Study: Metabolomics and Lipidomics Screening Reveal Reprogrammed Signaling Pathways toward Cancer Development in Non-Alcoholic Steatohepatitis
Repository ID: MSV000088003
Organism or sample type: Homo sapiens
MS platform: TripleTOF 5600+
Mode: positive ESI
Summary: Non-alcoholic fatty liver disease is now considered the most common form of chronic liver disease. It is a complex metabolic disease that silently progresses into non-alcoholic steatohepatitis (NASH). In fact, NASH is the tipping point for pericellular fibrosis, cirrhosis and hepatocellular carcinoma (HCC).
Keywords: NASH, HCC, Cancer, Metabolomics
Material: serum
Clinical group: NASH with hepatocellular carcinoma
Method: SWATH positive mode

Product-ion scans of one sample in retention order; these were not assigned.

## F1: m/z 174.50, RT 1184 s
ions:
  73.064: 21
  77.038: 14
  121.028: 16
  121.099: 16
  131.075: 16
  133.067: 18
  135.044: 26
  149.024: 70
  150.027: 16
  158.098: 14
  158.154: 100
  162.112: 19
  163.035: 18
  170.100: 21

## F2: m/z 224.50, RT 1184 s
ions:
  91.056: 14
  93.072: 16
  119.085: 13
  121.029: 13
  145.102: 15
  149.022: 100
  150.030: 12
  159.064: 25
  205.160: 61
  206.163: 14
  207.168: 17
  217.107: 17
  220.181: 17
  222.115: 14

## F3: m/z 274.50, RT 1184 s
ions:
  57.071: 5
  60.081: 2
  74.097: 7
  81.070: 2
  95.085: 2
  107.085: 2
  121.029: 4
  121.101: 2
  149.024: 100
  150.027: 22
  201.049: 1
  205.088: 6
  256.304: 3
  270.282: 2

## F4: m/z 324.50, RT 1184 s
ions:
  147.082: 31
  181.084: 25
  186.221: 23
  265.256: 25
  277.219: 30
  279.236: 28
  281.246: 38
  283.263: 60
  295.225: 39
  300.354: 100
  301.145: 39
  304.300: 38
  317.116: 72
  317.208: 37

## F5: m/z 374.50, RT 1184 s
ions:
  121.101: 11
  149.024: 26
  161.133: 11
  319.264: 14
  329.247: 13
  331.264: 36
  347.257: 12
  349.275: 20
  350.279: 13
  355.270: 16
  363.287: 11
  368.311: 11
  371.297: 100
  372.303: 25

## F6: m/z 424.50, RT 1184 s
ions:
  161.131: 32
  221.153: 33
  347.318: 32
  371.297: 100
  385.312: 47
  387.327: 39
  389.318: 41
  391.286: 33
  401.306: 71
  403.320: 57
  411.325: 36
  413.342: 40
  419.312: 48
  421.331: 48

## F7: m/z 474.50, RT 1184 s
ions:
  401.325: 40
  403.323: 45
  413.342: 42
  427.323: 41
  429.337: 63
  431.353: 50
  445.332: 77
  447.349: 76
  459.307: 63
  461.328: 82
  463.344: 100
  464.344: 51
  465.358: 61
  466.353: 40

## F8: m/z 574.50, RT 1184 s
ions:
  503.252: 24
  519.405: 29
  551.346: 23
  555.368: 15
  559.393: 21
  561.317: 15
  562.327: 100
  563.333: 43
  564.331: 23
  565.335: 14
  567.329: 51
  568.333: 21
  569.326: 18
  571.338: 23

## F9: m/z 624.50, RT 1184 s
ions:
  355.070: 33
  601.400: 15
  605.392: 25
  610.187: 51
  611.182: 26
  611.360: 100
  612.179: 26
  612.357: 42
  613.336: 28
  614.357: 15
  616.178: 18
  617.432: 19
  618.424: 15
  619.398: 20

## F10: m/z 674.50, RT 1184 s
ions:
  184.074: 100
  638.445: 10
  653.442: 17
  655.387: 57
  656.386: 23
  656.499: 44
  657.378: 17
  657.497: 19
  658.515: 15
  659.399: 16
  661.412: 35
  662.415: 21
  663.426: 27
  665.434: 20

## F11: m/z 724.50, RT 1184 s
ions:
  184.074: 68
  654.426: 19
  701.402: 17
  702.430: 15
  703.388: 12
  703.575: 22
  704.576: 11
  705.426: 19
  713.498: 100
  714.503: 51
  715.497: 20
  716.504: 13
  717.523: 16
  722.506: 38

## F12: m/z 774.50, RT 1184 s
ions:
  184.075: 100
  185.078: 9
  752.475: 11
  756.556: 30
  757.561: 18
  758.571: 20
  759.228: 12
  759.571: 14
  760.589: 12
  766.540: 20
  767.544: 10
  768.504: 22
  770.502: 18
  771.530: 13

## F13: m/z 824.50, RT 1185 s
ions:
  184.072: 35
  761.452: 14
  804.552: 33
  805.561: 15
  806.566: 100
  807.570: 56
  808.571: 36
  810.563: 16
  814.578: 17
  815.581: 12
  818.515: 12
  820.520: 85
  821.527: 39
  822.537: 21

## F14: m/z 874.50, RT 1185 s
ions:
  562.316: 33
  577.523: 32
  850.555: 30
  853.501: 30
  855.561: 100
  856.553: 45
  858.486: 32
  860.436: 44
  864.618: 61
  867.484: 33
  869.493: 34
  869.564: 39
  870.529: 55
  871.591: 31

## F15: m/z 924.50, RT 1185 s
ions:
  298.347: 66
  525.266: 56
  546.352: 69
  562.325: 100
  627.526: 91
  902.509: 81
  903.335: 86
  905.470: 78
  911.572: 66
  912.573: 81
  915.077: 64
  920.391: 56
  920.573: 71
  922.556: 67

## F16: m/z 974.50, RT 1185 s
ions:
  546.345: 60
  547.355: 41
  562.325: 100
  563.318: 33
  951.150: 35
  952.588: 70
  953.469: 35
  955.642: 35
  957.650: 27
  958.570: 30
  959.543: 30
  961.616: 35
  965.426: 34
  968.699: 49

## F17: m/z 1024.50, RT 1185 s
ions:
  543.300: 17
  546.357: 34
  547.354: 26
  562.327: 100
  563.332: 54
  564.327: 19
  1003.630: 25
  1005.522: 24
  1010.676: 24
  1013.537: 20
  1015.523: 17
  1018.636: 30
  1019.579: 22
  1020.624: 19

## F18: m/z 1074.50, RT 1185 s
ions:
  546.350: 31
  562.324: 100
  563.324: 31
  1058.312: 29
  1059.571: 28
  1060.719: 35
  1061.986: 25
  1062.654: 24
  1064.063: 23
  1064.609: 39
  1065.510: 30
  1065.708: 25
  1069.586: 24
  1074.501: 24

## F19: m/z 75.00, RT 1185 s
ions:
  53.003: 18
  53.039: 3
  55.057: 3
  56.052: 4
  57.063: 2
  58.029: 4
  59.050: 100
  60.050: 9
  61.033: 7
  68.047: 4
  69.046: 15
  70.066: 9
  72.080: 2
  73.068: 2

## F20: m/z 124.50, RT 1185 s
ions:
  58.064: 61
  59.048: 60
  59.071: 17
  65.038: 41
  72.080: 14
  73.063: 29
  77.038: 17
  79.052: 17
  91.052: 19
  93.061: 18
  117.075: 17
  118.084: 100
  121.027: 33
  122.094: 19

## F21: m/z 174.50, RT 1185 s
ions:
  73.064: 12
  93.068: 12
  107.082: 12
  120.079: 19
  121.025: 11
  135.043: 23
  149.022: 54
  150.027: 14
  157.091: 12
  158.094: 20
  158.154: 100
  159.160: 14
  162.114: 21
  170.098: 21

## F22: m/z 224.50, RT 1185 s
ions:
  69.070: 14
  81.070: 16
  95.085: 20
  119.086: 16
  121.028: 14
  149.022: 100
  159.065: 20
  193.155: 14
  205.158: 76
  206.160: 14
  217.111: 22
  219.175: 22
  220.183: 22
  221.156: 14

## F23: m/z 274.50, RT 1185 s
ions:
  57.070: 5
  58.064: 1
  60.081: 2
  71.085: 2
  74.096: 6
  121.028: 3
  149.023: 100
  149.093: 2
  150.027: 26
  151.028: 2
  201.049: 2
  205.086: 7
  256.304: 4
  270.280: 2

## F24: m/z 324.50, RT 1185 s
ions:
  147.079: 42
  186.219: 31
  237.150: 24
  277.215: 27
  279.231: 24
  281.248: 38
  283.262: 69
  295.223: 40
  300.352: 100
  301.138: 30
  304.300: 41
  307.241: 26
  310.315: 27
  317.114: 47

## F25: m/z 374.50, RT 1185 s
ions:
  129.054: 12
  149.023: 39
  163.075: 15
  329.246: 20
  331.261: 39
  343.260: 15
  347.258: 17
  349.273: 22
  350.282: 17
  355.079: 12
  365.272: 13
  367.282: 12
  371.294: 100
  372.295: 28

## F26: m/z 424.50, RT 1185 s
ions:
  347.313: 37
  371.297: 100
  372.301: 34
  373.291: 34
  375.291: 30
  387.327: 37
  389.324: 49
  401.306: 46
  403.319: 68
  407.323: 36
  411.325: 38
  415.282: 32
  419.315: 49
  421.332: 38

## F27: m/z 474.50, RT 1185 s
ions:
  385.302: 43
  403.326: 51
  413.341: 46
  419.317: 53
  421.335: 50
  427.317: 58
  429.337: 70
  431.352: 59
  445.331: 75
  447.347: 80
  449.358: 60
  461.327: 74
  463.343: 100
  465.357: 81

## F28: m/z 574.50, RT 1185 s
ions:
  503.253: 24
  519.401: 51
  520.406: 17
  551.348: 27
  555.363: 17
  559.393: 30
  560.399: 17
  562.325: 100
  563.330: 49
  564.325: 28
  567.327: 76
  568.328: 33
  569.325: 22
  571.336: 25

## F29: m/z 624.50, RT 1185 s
ions:
  184.072: 12
  355.066: 23
  603.397: 12
  610.181: 33
  611.183: 15
  611.355: 100
  612.181: 15
  612.357: 38
  613.201: 13
  613.342: 25
  614.368: 11
  616.172: 16
  617.409: 23
  619.406: 15

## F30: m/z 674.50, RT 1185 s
ions:
  184.074: 100
  616.177: 9
  653.441: 13
  655.386: 59
  656.388: 27
  656.495: 49
  657.374: 21
  657.504: 23
  659.397: 16
  661.421: 32
  662.427: 15
  663.412: 26
  664.443: 15
  665.424: 20

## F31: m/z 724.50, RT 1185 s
ions:
  184.073: 71
  654.421: 20
  700.414: 14
  701.410: 16
  701.559: 15
  703.582: 21
  706.536: 18
  708.484: 15
  713.500: 100
  714.373: 15
  714.496: 54
  715.499: 22
  717.554: 14
  722.508: 44

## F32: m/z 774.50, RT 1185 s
ions:
  184.074: 100
  751.503: 10
  754.538: 12
  756.552: 34
  757.554: 21
  758.232: 13
  758.559: 30
  759.225: 12
  759.573: 13
  760.583: 15
  765.534: 11
  766.534: 37
  770.502: 10
  771.498: 12

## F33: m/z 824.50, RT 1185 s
ions:
  184.072: 28
  761.443: 9
  762.445: 9
  804.551: 20
  805.559: 12
  806.568: 100
  807.573: 54
  808.569: 33
  810.574: 8
  814.569: 15
  818.522: 12
  820.527: 75
  821.525: 47
  822.539: 17

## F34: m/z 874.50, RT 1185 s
ions:
  851.548: 69
  853.529: 97
  855.506: 94
  856.576: 65
  858.479: 72
  859.535: 65
  860.542: 62
  862.536: 100
  864.618: 60
  865.603: 80
  869.542: 85
  870.522: 58
  870.597: 68
  872.543: 65

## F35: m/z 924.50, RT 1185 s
ions:
  298.344: 92
  562.329: 95
  905.505: 96
  906.248: 72
  906.581: 81
  907.250: 75
  908.259: 81
  908.648: 93
  909.545: 75
  910.546: 100
  920.709: 78
  921.523: 94
  922.236: 76
  922.645: 73

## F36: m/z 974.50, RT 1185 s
ions:
  298.352: 28
  515.250: 19
  524.368: 25
  546.362: 25
  547.354: 20
  562.324: 100
  565.300: 19
  575.378: 33
  952.523: 19
  962.653: 24
  964.551: 23
  965.476: 19
  968.618: 25
  971.620: 26

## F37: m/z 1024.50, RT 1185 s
ions:
  546.351: 69
  562.324: 100
  563.213: 36
  564.332: 50
  595.213: 28
  1001.665: 48
  1004.479: 51
  1007.023: 31
  1008.640: 65
  1010.651: 30
  1010.929: 34
  1011.528: 40
  1017.624: 47
  1019.649: 28

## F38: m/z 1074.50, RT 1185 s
ions:
  562.320: 100
  1050.678: 57
  1053.589: 63
  1054.702: 60
  1055.594: 60
  1056.690: 72
  1057.285: 65
  1059.522: 77
  1061.687: 57
  1062.652: 55
  1064.645: 77
  1067.658: 62
  1070.548: 60
  1072.608: 55

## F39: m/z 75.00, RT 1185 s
ions:
  53.002: 15
  53.038: 8
  55.054: 3
  59.049: 100
  60.049: 10
  60.080: 5
  61.029: 4
  61.047: 3
  65.039: 4
  69.044: 17
  70.062: 8
  72.042: 3
  72.080: 5
  73.066: 4

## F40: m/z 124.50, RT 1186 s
ions:
  58.065: 100
  59.049: 51
  59.071: 33
  65.039: 79
  72.081: 13
  73.063: 19
  77.039: 34
  95.045: 12
  103.054: 11
  115.058: 13
  118.086: 60
  120.086: 15
  121.029: 39
  122.097: 17

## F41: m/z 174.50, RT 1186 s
ions:
  115.055: 13
  130.066: 18
  133.063: 17
  135.044: 18
  135.097: 18
  149.023: 62
  150.024: 12
  158.099: 16
  158.154: 100
  159.082: 12
  161.097: 13
  162.113: 17
  165.071: 19
  170.094: 17

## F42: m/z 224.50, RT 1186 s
ions:
  55.055: 11
  77.040: 11
  91.052: 12
  93.070: 12
  129.070: 12
  145.101: 11
  149.023: 100
  159.064: 17
  159.111: 12
  205.158: 67
  207.029: 12
  217.106: 17
  219.174: 12
  220.184: 25

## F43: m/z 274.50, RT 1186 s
ions:
  57.069: 5
  60.080: 2
  71.084: 2
  74.095: 7
  81.069: 1
  95.084: 1
  121.026: 4
  121.099: 1
  149.022: 100
  150.026: 15
  205.086: 7
  206.089: 1
  256.299: 3
  270.284: 2

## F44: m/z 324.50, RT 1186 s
ions:
  133.097: 28
  147.078: 48
  186.219: 46
  265.250: 27
  277.216: 34
  279.230: 28
  283.262: 56
  295.226: 35
  300.353: 100
  301.141: 45
  304.301: 54
  310.309: 30
  317.114: 58
  317.204: 39

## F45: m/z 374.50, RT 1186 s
ions:
  149.021: 36
  163.076: 17
  329.247: 18
  331.260: 33
  343.264: 13
  347.256: 14
  349.270: 18
  350.275: 26
  355.259: 17
  358.367: 18
  365.267: 18
  368.310: 15
  371.292: 100
  372.296: 34

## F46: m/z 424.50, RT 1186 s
ions:
  221.150: 40
  371.295: 100
  372.300: 37
  373.283: 29
  375.297: 28
  387.324: 30
  389.324: 40
  401.300: 58
  403.313: 35
  405.333: 31
  411.323: 39
  413.341: 31
  419.316: 37
  421.329: 45

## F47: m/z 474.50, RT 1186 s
ions:
  401.325: 39
  403.330: 51
  421.331: 44
  427.321: 49
  429.338: 45
  431.349: 54
  445.331: 62
  447.347: 68
  449.357: 41
  459.306: 49
  461.325: 77
  463.338: 100
  464.344: 48
  465.354: 66

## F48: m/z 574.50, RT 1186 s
ions:
  519.406: 61
  520.405: 28
  555.351: 22
  557.360: 18
  559.395: 34
  560.391: 19
  562.327: 100
  563.332: 56
  564.332: 26
  565.336: 19
  567.329: 95
  568.330: 36
  569.319: 22
  571.336: 39

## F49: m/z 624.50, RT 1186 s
ions:
  184.074: 19
  355.068: 31
  605.362: 22
  610.183: 47
  611.182: 28
  611.355: 100
  612.183: 31
  612.363: 36
  613.193: 14
  613.342: 29
  616.180: 14
  617.423: 44
  618.413: 21
  621.421: 14

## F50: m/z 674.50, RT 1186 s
ions:
  184.074: 100
  653.435: 16
  655.391: 58
  656.390: 24
  656.495: 45
  657.381: 18
  657.493: 23
  659.404: 11
  661.406: 28
  662.425: 14
  663.422: 23
  664.432: 11
  665.418: 18
  666.448: 10

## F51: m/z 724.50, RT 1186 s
ions:
  184.073: 79
  654.422: 18
  655.432: 15
  701.396: 26
  703.563: 24
  704.462: 16
  705.447: 19
  713.199: 21
  713.490: 100
  714.498: 38
  716.488: 15
  717.557: 16
  718.444: 13
  722.504: 31

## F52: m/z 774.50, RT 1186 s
ions:
  184.073: 100
  754.526: 9
  756.545: 39
  757.544: 15
  758.217: 14
  758.563: 29
  759.217: 10
  759.560: 19
  760.577: 16
  767.537: 14
  768.492: 13
  769.540: 17
  770.521: 18
  771.523: 12

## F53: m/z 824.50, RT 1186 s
ions:
  184.072: 37
  761.448: 13
  804.550: 32
  805.545: 17
  806.565: 100
  807.565: 58
  808.575: 29
  809.569: 13
  811.553: 12
  814.560: 12
  815.568: 13
  820.521: 81
  821.520: 45
  822.527: 28

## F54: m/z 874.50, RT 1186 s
ions:
  562.339: 45
  627.524: 52
  851.547: 92
  852.525: 49
  854.581: 65
  856.562: 53
  861.488: 59
  864.625: 100
  865.380: 54
  866.599: 49
  869.574: 63
  870.525: 61
  871.543: 63
  872.550: 55

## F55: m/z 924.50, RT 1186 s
ions:
  459.281: 58
  477.312: 51
  505.337: 78
  562.325: 100
  900.571: 63
  901.551: 76
  903.555: 63
  905.434: 54
  905.540: 59
  906.461: 53
  907.268: 50
  907.476: 51
  908.614: 51
  909.635: 94

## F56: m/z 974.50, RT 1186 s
ions:
  546.346: 43
  547.224: 43
  562.324: 100
  563.327: 59
  565.176: 42
  951.690: 49
  955.534: 49
  957.423: 51
  958.547: 47
  959.600: 59
  961.594: 47
  963.475: 43
  966.520: 51
  967.507: 47

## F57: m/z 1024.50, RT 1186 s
ions:
  524.355: 27
  545.307: 30
  546.343: 51
  562.324: 100
  563.329: 41
  565.196: 35
  713.503: 29
  1003.584: 29
  1006.616: 36
  1013.705: 32
  1015.632: 29
  1016.550: 40
  1018.576: 61
  1022.611: 38

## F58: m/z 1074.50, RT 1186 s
ions:
  546.346: 63
  562.322: 100
  563.336: 47
  611.261: 39
  1052.641: 38
  1053.542: 43
  1059.580: 43
  1060.730: 38
  1061.561: 58
  1062.626: 58
  1063.615: 77
  1067.978: 41
  1068.666: 62
  1069.698: 38

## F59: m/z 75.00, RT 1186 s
ions:
  53.002: 14
  53.037: 5
  56.050: 3
  57.077: 7
  59.049: 100
  60.049: 4
  60.082: 3
  61.038: 12
  65.039: 3
  67.057: 2
  69.045: 14
  70.065: 6
  72.045: 2
  72.079: 2

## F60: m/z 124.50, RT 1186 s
ions:
  58.064: 67
  59.048: 49
  59.072: 26
  65.037: 47
  73.064: 13
  77.037: 23
  81.067: 11
  93.032: 14
  107.070: 15
  108.075: 14
  109.071: 12
  118.084: 100
  121.027: 36
  122.095: 12

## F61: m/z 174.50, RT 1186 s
ions:
  57.071: 14
  102.092: 15
  105.070: 16
  121.030: 14
  131.087: 16
  135.044: 26
  149.024: 70
  150.025: 14
  158.154: 100
  159.161: 13
  160.105: 14
  162.113: 23
  163.041: 22
  170.100: 14

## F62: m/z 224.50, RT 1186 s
ions:
  105.068: 14
  119.086: 14
  121.028: 17
  129.069: 17
  145.099: 16
  147.118: 14
  149.022: 100
  159.065: 31
  177.056: 15
  203.138: 21
  205.156: 68
  207.161: 20
  217.106: 21
  220.184: 27

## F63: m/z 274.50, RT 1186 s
ions:
  57.070: 4
  71.085: 2
  74.096: 6
  81.069: 2
  95.084: 3
  121.028: 4
  121.101: 2
  149.022: 100
  150.025: 10
  205.084: 6
  206.090: 2
  251.192: 2
  256.298: 4
  270.275: 2

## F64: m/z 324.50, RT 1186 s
ions:
  147.078: 34
  186.220: 45
  265.255: 32
  277.217: 44
  281.244: 42
  283.262: 60
  295.225: 31
  300.353: 100
  301.142: 27
  304.297: 59
  313.238: 26
  317.113: 68
  317.207: 43
  319.114: 25

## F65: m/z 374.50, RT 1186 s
ions:
  149.022: 35
  163.073: 13
  319.258: 18
  329.240: 24
  331.259: 53
  332.259: 15
  343.264: 15
  347.255: 18
  349.270: 37
  350.276: 18
  355.265: 18
  361.271: 15
  371.292: 100
  372.295: 33

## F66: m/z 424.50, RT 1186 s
ions:
  221.150: 31
  347.307: 39
  357.276: 31
  371.292: 100
  385.313: 36
  387.323: 37
  389.329: 44
  391.286: 32
  401.298: 49
  403.316: 71
  413.338: 59
  414.336: 34
  419.311: 50
  421.322: 46

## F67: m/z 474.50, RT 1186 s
ions:
  401.315: 57
  403.330: 53
  413.341: 49
  419.318: 41
  427.319: 52
  429.334: 75
  431.348: 57
  445.330: 83
  447.347: 83
  449.361: 44
  461.325: 83
  463.339: 100
  464.340: 42
  465.349: 95

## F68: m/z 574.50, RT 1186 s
ions:
  517.390: 16
  519.401: 72
  520.404: 27
  551.348: 29
  555.357: 23
  559.385: 30
  561.338: 22
  562.324: 100
  563.327: 48
  564.331: 18
  567.325: 96
  568.320: 43
  569.322: 26
  571.331: 39

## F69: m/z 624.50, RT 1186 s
ions:
  184.073: 20
  355.071: 34
  356.074: 15
  610.184: 46
  611.186: 36
  611.357: 100
  612.179: 25
  612.356: 36
  613.353: 27
  614.371: 14
  616.176: 16
  617.442: 33
  619.398: 16
  620.406: 19

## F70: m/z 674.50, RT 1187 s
ions:
  184.072: 100
  653.440: 8
  655.379: 49
  656.380: 23
  656.488: 49
  657.381: 10
  657.489: 20
  658.488: 11
  659.383: 10
  661.405: 28
  662.414: 15
  663.404: 24
  664.434: 12
  667.469: 11

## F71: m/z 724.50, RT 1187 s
ions:
  184.072: 65
  654.423: 15
  700.407: 12
  701.390: 24
  703.575: 21
  704.425: 10
  706.548: 11
  713.493: 100
  714.499: 45
  715.504: 27
  716.501: 11
  717.555: 11
  718.568: 12
  722.497: 38

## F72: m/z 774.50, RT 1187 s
ions:
  184.072: 100
  752.495: 6
  753.479: 7
  756.546: 44
  757.544: 20
  758.231: 10
  758.571: 22
  759.223: 10
  759.575: 13
  760.584: 11
  766.531: 20
  767.537: 9
  768.535: 17
  770.505: 16

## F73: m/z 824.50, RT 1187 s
ions:
  184.073: 32
  804.552: 25
  805.550: 17
  806.571: 100
  807.577: 49
  808.573: 23
  809.587: 9
  810.554: 13
  814.562: 19
  815.581: 10
  818.501: 13
  820.529: 82
  821.529: 38
  822.527: 28

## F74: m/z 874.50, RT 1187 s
ions:
  562.312: 56
  702.413: 50
  851.574: 70
  852.517: 56
  854.557: 100
  855.021: 50
  859.534: 72
  863.521: 59
  864.627: 85
  865.622: 49
  869.449: 57
  870.535: 60
  871.520: 54
  872.532: 79

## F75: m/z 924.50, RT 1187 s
ions:
  298.348: 53
  627.540: 53
  750.343: 88
  901.512: 58
  903.492: 73
  904.532: 100
  906.289: 58
  906.916: 78
  907.268: 54
  909.546: 63
  909.668: 80
  913.614: 95
  914.517: 95
  915.558: 63

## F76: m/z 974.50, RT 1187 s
ions:
  503.307: 49
  543.284: 67
  546.356: 75
  562.318: 98
  951.605: 73
  952.642: 52
  958.179: 63
  962.597: 59
  963.602: 86
  964.414: 50
  965.541: 93
  966.144: 100
  971.596: 73
  972.539: 75

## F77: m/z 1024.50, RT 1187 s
ions:
  546.347: 79
  562.320: 100
  581.182: 56
  585.288: 48
  1002.590: 66
  1005.614: 72
  1009.573: 74
  1013.467: 48
  1016.697: 69
  1017.637: 75
  1019.468: 66
  1019.649: 57
  1020.379: 61
  1021.599: 53

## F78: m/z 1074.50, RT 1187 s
ions:
  546.351: 60
  562.331: 100
  563.331: 67
  713.498: 42
  1050.686: 42
  1050.859: 43
  1051.592: 53
  1055.599: 49
  1055.644: 42
  1061.630: 50
  1062.069: 51
  1065.532: 40
  1065.659: 46
  1072.626: 50

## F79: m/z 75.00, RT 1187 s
ions:
  51.022: 3
  52.029: 3
  53.002: 14
  53.039: 8
  55.055: 3
  58.996: 5
  59.050: 100
  60.049: 7
  61.032: 17
  62.020: 2
  65.038: 4
  69.044: 16
  72.081: 4
  73.063: 4

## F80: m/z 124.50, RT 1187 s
ions:
  58.065: 69
  59.049: 42
  59.073: 20
  65.039: 36
  73.066: 24
  77.038: 14
  91.053: 13
  108.082: 16
  114.094: 19
  118.087: 100
  120.089: 14
  121.028: 40
  121.094: 13
  122.096: 21

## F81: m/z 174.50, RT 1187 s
ions:
  102.092: 15
  105.071: 12
  120.078: 12
  121.028: 17
  135.046: 14
  135.110: 21
  143.087: 12
  149.024: 63
  151.122: 13
  158.098: 12
  158.156: 100
  159.160: 14
  162.115: 21
  170.101: 14

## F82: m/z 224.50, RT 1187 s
ions:
  91.053: 13
  95.084: 13
  133.098: 15
  135.115: 14
  149.021: 100
  159.062: 23
  173.079: 18
  178.124: 13
  193.156: 14
  205.158: 66
  206.160: 19
  214.086: 13
  217.107: 22
  220.185: 21

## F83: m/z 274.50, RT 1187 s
ions:
  57.070: 5
  58.067: 1
  60.081: 2
  71.086: 2
  74.097: 7
  81.069: 1
  121.028: 4
  149.023: 100
  150.026: 9
  201.047: 1
  205.085: 6
  256.297: 4
  270.277: 1
  271.277: 1

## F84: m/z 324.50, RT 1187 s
ions:
  147.079: 42
  186.222: 26
  277.217: 28
  281.244: 23
  283.264: 41
  295.229: 34
  300.353: 100
  301.139: 37
  304.301: 45
  307.244: 25
  313.242: 27
  317.115: 64
  317.210: 31
  321.244: 24

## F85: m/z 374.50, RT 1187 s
ions:
  149.023: 69
  299.164: 20
  329.247: 18
  331.260: 52
  347.257: 19
  349.271: 31
  350.278: 21
  355.263: 23
  358.370: 19
  363.262: 17
  365.267: 18
  367.283: 17
  371.295: 100
  372.299: 18

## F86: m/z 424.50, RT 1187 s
ions:
  221.148: 48
  355.261: 41
  371.291: 70
  375.311: 44
  387.321: 56
  391.288: 56
  401.304: 100
  403.323: 79
  405.331: 39
  409.294: 39
  411.326: 47
  413.340: 64
  419.315: 63
  421.327: 68

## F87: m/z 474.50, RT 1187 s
ions:
  409.307: 43
  413.336: 58
  427.316: 51
  429.335: 77
  431.347: 65
  441.317: 47
  445.331: 100
  447.344: 83
  449.359: 51
  459.304: 48
  461.323: 62
  463.338: 99
  464.335: 45
  465.353: 82

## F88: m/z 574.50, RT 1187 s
ions:
  503.255: 19
  519.402: 45
  520.406: 25
  551.354: 39
  555.353: 26
  559.392: 43
  561.317: 28
  562.328: 100
  563.330: 52
  564.326: 22
  567.328: 97
  568.332: 41
  569.330: 23
  571.340: 44

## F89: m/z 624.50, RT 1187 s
ions:
  184.073: 26
  355.069: 35
  603.404: 24
  605.376: 24
  609.427: 28
  610.184: 54
  611.183: 29
  611.356: 100
  612.182: 28
  612.358: 41
  613.347: 47
  616.177: 25
  617.438: 52
  619.388: 28

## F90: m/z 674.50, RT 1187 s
ions:
  184.073: 100
  653.454: 12
  655.379: 51
  656.384: 19
  656.488: 54
  657.381: 14
  657.489: 18
  658.503: 10
  661.414: 35
  662.428: 12
  663.426: 27
  664.443: 14
  665.419: 15
  666.449: 11

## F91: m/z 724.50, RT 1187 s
ions:
  184.072: 58
  654.423: 25
  701.404: 14
  703.410: 11
  703.565: 25
  704.392: 12
  706.510: 11
  709.405: 11
  713.496: 100
  714.494: 44
  715.491: 20
  717.554: 12
  719.438: 11
  722.499: 19
